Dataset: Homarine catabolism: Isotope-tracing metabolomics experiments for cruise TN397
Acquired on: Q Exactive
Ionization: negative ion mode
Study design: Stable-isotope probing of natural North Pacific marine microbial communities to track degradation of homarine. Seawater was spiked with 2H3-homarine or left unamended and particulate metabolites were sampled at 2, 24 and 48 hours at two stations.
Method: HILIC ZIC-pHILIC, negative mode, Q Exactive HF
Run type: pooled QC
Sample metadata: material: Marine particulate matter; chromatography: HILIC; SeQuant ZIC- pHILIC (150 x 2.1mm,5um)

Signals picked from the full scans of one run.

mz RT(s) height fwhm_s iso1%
134.0544 32 9.3e4 16 -
170.0466 32 9.3e4 19 -
201.0889 32 9.0e4 13 -
159.0304 32 8.7e4 10 -
176.0822 32 7.7e4 17 -
178.0729 32 6.8e4 7 -
158.0351 32 6.7e4 13 -
172.0509 32 5.8e4 14 -
151.0698 33 5.1e4 26 -
99.0440 33 4.3e4 9 -
122.0543 34 7.7e4 5 -
128.0343 34 6.1e4 26 -
63.9913 34 5.9e4 12 -
172.0704 34 5.8e4 12 -
103.0290 34 5.7e4 17 -
123.9530 34 4.0e4 9 -
141.0660 35 6.2e4 24 -
129.0449 37 5.7e4 12 -
115.0026 37 4.3e4 9 -
170.9962 38 5.4e4 18 -
177.0412 38 4.5e4 10 -
108.0444 39 5.8e4 20 -
132.0194 39 4.7e4 17 -
223.0737 39 4.2e4 13 -
148.0702 40 4.1e4 12 -
114.9351 41 6.3e4 9 -
135.0667 42 3.0e5 41 -
112.0505 42 1.5e5 7 -
117.0194 42 1.0e5 14 -
110.0713 42 7.8e4 56 -
85.0031 42 6.3e4 17 -
108.0323 42 6.1e4 11 -
218.1045 42 5.4e4 9 -
61.0012 43 2.9e5 5 -
215.0095 45 5.4e4 18 -
97.0032 45 4.7e4 16 -
176.0572 46 9.7e4 10 -
61.0271 46 8.6e4 12 -
125.0711 46 7.3e4 32 -
243.0998 47 6.5e4 16 -
129.0296 47 5.9e4 16 -
132.0387 47 5.1e4 24 -
199.0620 47 4.7e4 18 -
178.0727 47 6.5e4 12 -
119.0479 47 6.5e4 21 -
103.0291 47 6.4e4 4 -
137.0711 47 6.4e4 30 -
164.0652 47 5.3e4 10 -
147.0556 47 5.1e4 18 -
473.2831 47 4.6e4 8 -
252.1004 48 5.4e4 14 -
182.0466 48 4.9e4 9 -
215.1047 48 4.6e4 5 -
239.1129 48 4.1e4 13 -
246.0573 50 6.4e4 26 -
170.9963 50 6.2e4 8 -
61.0046 51 1.0e5 9 -
123.9978 51 4.4e4 9 -
66.0166 52 6.4e4 16 -
92.0259 52 5.8e4 15 -
76.9868 53 4.5e5 6 -
94.0399 53 1.4e5 6 -
169.0513 53 9.2e4 54 -
93.0196 53 8.1e4 19 -
178.0616 53 7.3e4 26 -
151.0505 53 6.9e4 26 -
134.0544 53 5.5e4 14 -
237.0892 53 5.3e4 6 -
108.0556 54 4.1e5 51 -
117.0197 54 1.2e5 5 -
166.0616 54 9.6e4 16 -
112.0393 54 8.5e4 57 -
132.0194 54 6.1e4 15 -
105.9824 54 5.2e4 11 -
61.0014 55 4.5e5 6 -
211.9119 55 5.6e4 14 -
106.0969 55 5.0e4 5 -
239.1058 56 7.3e4 65 -
248.7661 56 6.1e4 14 -
95.9749 58 5.4e4 17 -
168.0494 58 9.8e4 82 -
99.0553 58 4.8e4 15 -
115.0026 58 4.1e4 14 -
129.0548 59 5.3e4 34 -
112.9845 59 5.1e4 7 -
213.0736 60 9.8e4 16 -
148.0620 61 1.7e5 8 -
196.0625 61 9.1e4 7 -
117.0195 61 8.9e4 7 -
172.0703 61 6.2e4 25 -
154.0613 61 5.0e4 6 -
103.0291 61 5.0e4 7 -
191.0569 61 4.9e4 7 -
80.0106 61 4.2e4 5 -
170.9962 61 4.0e4 6 -
243.0999 62 6.7e4 8 -
152.0821 62 4.6e4 5 -
96.0193 63 6.0e4 6 -
119.0479 63 5.9e4 10 -
83.0433 63 5.5e4 6 -
158.0545 64 6.3e4 6 -
248.8995 64 3.9e4 15 -
126.0663 65 6.2e4 7 -
115.0138 65 6.0e4 15 -
112.0142 67 5.5e4 23 -
246.0571 67 4.8e4 6 -
115.0058 68 4.1e4 21 -
215.1046 68 6.5e4 17 -
116.0343 68 4.6e4 16 -
255.0998 68 4.1e4 10 -
150.0300 69 5.3e4 16 -
191.0570 71 9.2e4 10 -
132.0386 71 6.6e4 7 -
108.0320 71 6.6e4 9 -
103.0290 71 5.6e4 13 -
176.0935 71 4.2e4 6 -
265.1482 72 7.6e4 8 -
178.0730 74 6.1e4 11 -
141.0660 75 4.9e4 21 -
122.0543 75 4.0e4 10 -
189.0890 76 5.8e4 11 -
197.0827 76 5.1e4 5 -
300.9390 76 4.8e4 5 -
131.0605 76 4.6e4 19 -
351.0453 77 2.8e5 7 -
315.0641 77 2.2e5 7 -
251.2018 77 1.1e5 10 -
117.0196 77 1.0e5 13 -
131.0434 77 7.0e4 27 -
379.0767 77 7.0e4 8 -
170.0465 77 5.1e4 7 -
301.0484 78 2.5e5 6 -
248.1739 78 1.4e5 12 -
365.0607 78 1.3e5 6 -
239.0675 78 8.8e4 7 -
275.2018 78 8.1e4 14 -
337.0153 78 8.0e4 6 -
223.0736 78 5.2e4 11 -
331.0593 78 4.9e4 6 -
343.2282 78 4.3e4 7 -
225.1859 79 2.5e5 8 -
273.1862 79 1.9e5 11 -
287.0326 79 1.7e5 6 -
187.0733 79 7.9e4 10 -
154.0614 79 7.4e4 14 -
178.0615 79 6.6e4 14 -
123.0302 79 5.8e4 5 -
237.0892 79 5.7e4 11 -
248.7666 79 5.3e4 5 -
213.0890 79 1.4e5 7 -
164.0458 79 1.2e5 13 -
239.1288 79 1.2e5 8 -
128.0343 79 6.2e4 29 -
110.0713 79 6.2e4 13 -
132.0193 79 5.9e4 7 -
230.1047 79 5.6e4 6 -
95.9750 79 5.4e4 20 -
165.0406 79 5.3e4 17 -
227.2016 80 2.4e5 11 -
317.2124 80 1.9e5 11 32
309.1711 80 1.6e5 10 -
359.2230 80 1.4e5 9 -
313.1815 80 1.1e5 10 -
223.1701 80 1.1e5 7 -
277.1446 80 7.4e4 10 -
139.0617 80 5.1e4 32 -
237.0356 81 2.3e5 5 -
269.2126 81 1.2e5 9 -
61.0270 81 1.1e5 12 -
197.1543 81 9.5e4 5 -
267.1968 81 8.5e4 6 -
205.1230 81 7.4e4 5 -
249.1855 81 7.4e4 11 -
239.1130 81 4.8e4 19 -
289.1814 82 2.9e5 9 -
291.1969 82 2.2e5 8 -
221.1545 82 1.2e5 11 -
273.0029 82 1.0e5 4 -
213.1859 82 7.5e4 10 -
241.1446 82 5.9e4 8 -
185.1542 83 2.1e5 8 -
249.9702 83 2.1e5 83 -
323.2232 83 1.3e5 15 -
349.2024 83 1.2e5 20 -
139.0167 83 1.0e5 6 -
401.0881 83 9.1e4 6 -
307.1919 83 8.6e4 13 -
337.2390 83 8.2e4 10 -
114.9350 83 7.6e4 7 -
309.2074 83 7.5e4 13 -
329.1760 83 7.2e4 14 -
108.0445 83 6.1e4 9 -
335.1870 83 5.9e4 9 -
115.0139 83 4.5e4 11 -
263.1656 84 2.1e5 7 -
179.0707 84 1.6e5 7 -
203.0133 84 9.8e4 4 -
215.1650 84 7.3e4 10 -
336.3277 84 7.0e4 38 -
305.1760 84 6.6e4 9 -
118.9916 85 2.2e5 5 -
91.0389 85 5.0e4 6 -
333.2075 86 2.6e5 13 33
96.9763 86 9.2e4 30 -
225.1133 86 6.8e4 7 -
363.1818 86 6.2e4 9 -
169.1227 86 5.0e4 5 -
187.1334 87 1.5e5 6 -
61.0270 87 1.4e5 21 -
134.0588 87 1.3e5 14 -
377.2336 87 1.3e5 11 -
61.0360 87 1.2e5 37 -
213.1494 87 1.2e5 4 -
68.0242 87 9.0e4 31 -
167.1071 87 9.0e4 4 -
227.1047 87 7.5e4 19 -
82.9598 87 7.1e4 10 -
173.1177 88 2.3e5 7 -
351.2181 88 1.6e5 11 -
313.1449 88 1.1e5 10 -
199.1336 88 9.5e4 10 -
122.0543 88 7.3e4 18 -
126.0300 88 6.9e4 7 -
117.9276 88 6.1e4 26 -
159.0304 88 6.1e4 7 -
221.0818 89 1.1e5 6 -
165.0914 89 9.7e4 8 -
112.0142 89 7.3e4 18 -
288.9979 89 7.1e4 4 -
141.0007 90 1.5e5 22 -
173.0049 90 1.3e5 6 -
199.0973 90 1.0e5 5 -
93.0276 90 9.0e4 20 -
331.1918 90 8.2e4 23 -
96.0556 90 4.6e5 61 -
177.0914 90 3.6e5 6 -
144.0559 90 3.6e5 12 -
161.0825 90 2.9e5 12 -
185.0827 90 2.0e5 10 -
164.0822 90 1.6e5 26 -
204.0887 90 1.5e5 27 -
187.0732 90 1.4e5 6 -
117.0197 90 1.4e5 9 -
188.0573 90 1.3e5 24 -
210.0783 90 1.3e5 13 -
164.0457 90 1.2e5 15 -
146.0463 90 1.0e5 39 -
93.0194 90 1.0e5 20 -
228.0888 90 9.8e4 36 -
119.0353 90 9.7e4 22 -
237.0893 90 9.0e4 6 -
66.0166 90 9.0e4 20 -
119.0434 90 8.5e4 9 -
110.0713 90 7.9e4 20 -
99.0553 90 7.7e4 12 -
182.0465 90 6.7e4 22 -
218.1046 90 6.6e4 32 -
96.0192 90 6.4e4 18 -
85.0032 90 6.3e4 46 -
119.0478 90 5.6e4 10 -
89.0134 92 3.3e5 22 -
225.0073 92 2.6e5 5 -
104.0243 92 1.9e5 18 -
156.0559 92 1.5e5 25 -
166.0616 92 1.0e5 17 -
196.0624 92 1.0e5 43 -
199.0734 92 9.7e4 22 -
158.0352 92 8.4e4 8 -
114.9352 92 7.3e4 19 -
178.0727 92 5.5e4 5 -
108.0323 92 5.4e4 22 -
283.6373 92 5.0e4 17 -
123.9519 92 4.6e4 6 -
210.0592 92 1.8e5 24 -
82.9598 92 8.5e4 22 -
173.0225 93 2.1e5 5 -
159.1019 93 1.2e5 7 -
311.1868 93 1.1e5 9 -
148.1124 93 9.0e4 10 -
208.9897 93 8.1e4 6 -
191.0569 93 7.9e4 19 -
419.2080 93 7.2e4 9 -
108.0444 93 6.1e4 9 -
170.9962 93 6.0e4 12 -
243.1716 94 1.7e5 7 -
179.0344 94 1.7e5 6 -
61.0366 94 1.0e5 30 -
143.0354 94 9.7e4 17 -
150.0300 94 8.4e4 8 -
185.1178 95 9.1e4 9 -
347.1867 95 8.4e4 16 -
163.0757 95 7.0e4 16 -
375.1665 95 6.5e4 10 -
230.1048 96 7.4e4 20 -
243.1001 96 6.5e4 12 -
214.9685 98 2.1e5 6 -
159.0067 98 1.8e5 6 -
291.1607 98 1.0e5 7 -
165.0405 98 8.2e4 10 -
216.9654 98 7.9e4 5 -
197.0815 99 3.7e5 7 -
165.0186 99 1.5e5 7 -
157.0111 99 1.1e5 28 -
242.1763 100 3.9e5 6 -
151.0392 100 9.9e4 22 -
158.0352 100 6.1e4 7 -
241.1086 100 5.0e4 7 -
249.9702 101 2.1e5 83 -
201.1492 101 1.1e5 8 -
261.1280 101 7.4e4 5 -
228.0695 101 5.0e4 18 -
171.1020 102 3.3e5 14 -
119.0604 102 2.2e5 9 -
145.0862 102 2.0e5 6 -
188.0935 102 1.5e5 15 -
211.0734 102 9.0e4 7 -
150.0300 102 7.9e4 7 -
151.0505 102 7.8e4 30 -
126.0299 102 6.0e4 6 -
103.0291 102 5.0e4 9 -
123.9992 102 4.4e4 24 -
114.0550 103 5.7e4 12 -
213.0888 104 1.1e5 10 -
135.0383 104 5.3e4 9 -
112.9845 104 1.9e5 6 -
61.0270 104 1.0e5 19 -
127.0754 104 4.6e4 5 -
227.0923 105 3.7e5 9 -
129.0547 105 2.1e5 5 -
229.1556 105 1.5e5 10 -
147.0837 105 9.5e4 7 -
153.0913 105 7.5e4 9 -
473.2823 105 5.2e4 10 -
141.0660 105 5.0e4 15 -
179.0343 106 1.1e5 5 -
95.9750 106 6.3e4 17 -
300.1819 107 2.0e5 8 -
86.0236 108 4.5e5 213 -
117.0447 108 1.2e5 10 -
63.9994 108 1.2e5 118 -
115.0291 108 1.1e5 33 -
166.0616 108 9.8e4 20 -
66.0166 108 9.2e4 5 -
125.0597 108 6.2e4 8 -
155.0706 108 5.5e4 6 -
119.0486 108 5.5e4 9 -
255.0875 109 2.4e5 7 -
160.0836 109 7.2e4 10 -
134.0544 109 7.1e4 49 -
375.1300 109 6.0e4 8 -
199.0976 110 7.0e4 23 -
187.1334 110 5.4e4 6 -
228.1607 110 5.3e4 6 -
224.9847 111 1.6e5 6 -
199.0067 111 9.9e4 6 -
179.0378 111 9.1e4 4 -
211.0973 111 7.3e4 8 -
238.1277 111 6.2e4 13 -
116.0343 111 5.5e4 13 -
165.0408 111 4.9e4 12 -
115.0058 111 4.8e4 7 -
129.0547 112 2.5e5 8 -
137.0235 112 2.1e5 6 -
183.1021 112 1.2e5 12 -
117.0910 112 7.0e4 19 -
107.0491 112 6.6e4 20 -
305.1244 113 1.4e5 9 -
180.0330 113 1.2e5 4 -
169.0135 113 5.6e4 8 -
163.0393 114 1.0e5 8 -
97.0032 114 7.6e4 15 -
287.1291 114 5.3e4 12 -
165.0187 114 5.0e4 5 -
227.2017 115 5.8e4 13 -
215.0927 115 6.5e4 10 -
152.0821 115 5.3e4 8 -
138.0187 116 1.3e5 7 -
85.0032 116 7.1e4 6 -
230.1047 116 7.1e4 11 -
99.0553 116 6.5e4 15 -
193.0727 116 6.3e4 23 -
100.0029 116 6.1e4 16 -
200.0574 116 5.9e4 8 -
131.0434 116 5.7e4 13 -
159.1018 116 5.3e4 5 -
165.0914 116 4.9e4 8 -
164.0651 116 4.8e4 7 -
98.9547 117 3.0e5 8 -
123.0666 117 2.2e5 39 -
215.1397 117 5.6e4 5 -
148.0701 117 4.5e4 6 -
131.0704 118 3.1e5 7 -
154.0614 118 8.1e4 8 -
178.0616 118 6.7e4 20 -
123.0302 118 5.7e4 6 -
178.0728 118 5.6e4 6 -
113.0597 118 5.5e4 20 -
108.0323 118 5.4e4 6 -
158.0352 118 4.8e4 5 -
219.0521 120 9.3e4 6 -
